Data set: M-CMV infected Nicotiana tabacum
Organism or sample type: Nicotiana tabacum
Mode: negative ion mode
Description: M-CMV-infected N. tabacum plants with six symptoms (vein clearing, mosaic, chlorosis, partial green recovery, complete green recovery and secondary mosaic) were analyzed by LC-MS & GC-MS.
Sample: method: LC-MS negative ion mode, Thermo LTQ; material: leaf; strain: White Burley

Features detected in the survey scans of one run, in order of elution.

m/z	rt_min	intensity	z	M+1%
803.7	6.16	2.7e3	-	-
943.1	6.16	2.5e3	-	-
388.5	6.16	2.3e3	-	-
725.6	6.16	2.3e3	-	-
956.1	6.16	2.2e3	1	74
596.5	6.16	1.8e3	-	-
675.5	6.16	1.6e3	1	59
563.7	6.16	1.5e3	-	-
656.8	6.16	1.5e3	1	59
713.7	6.16	1.5e3	-	-
547.6	6.16	1.4e3	-	-
905.5	6.16	1.4e3	-	-
927.5	6.16	1.2e3	-	-
715.6	6.16	1.2e3	-	-
305.4	6.16	1.2e3	-	-
589.7	6.16	1.2e3	-	-
937.6	6.16	1.1e3	-	-
591.6	6.16	9.7e2	-	-
491.5	6.16	9.4e2	-	-
984.1	6.16	8.5e2	-	-
86.0	6.16	7.8e2	-	-
465.5	6.16	7.0e2	-	-
700.7	6.17	5.5e3	-	-
356.8	6.17	3.7e3	-	-
829.7	6.17	2.7e3	-	-
638.7	6.17	2.7e3	1	53
337.5	6.17	2.4e3	-	-
776.7	6.17	2.4e3	-	-
506.5	6.17	2.1e3	-	-
493.6	6.17	2.1e3	-	-
400.0	6.17	1.8e3	-	-
895.4	6.17	1.4e3	-	-
611.4	6.17	1.3e3	-	-
808.6	6.17	1.2e3	-	-
214.3	6.17	1.2e3	-	-
921.5	6.17	1.0e3	-	-
769.7	6.17	1.0e3	-	-
383.4	6.17	8.6e2	-	-
335.4	6.17	8.3e2	-	-
623.6	6.17	8.0e2	-	-
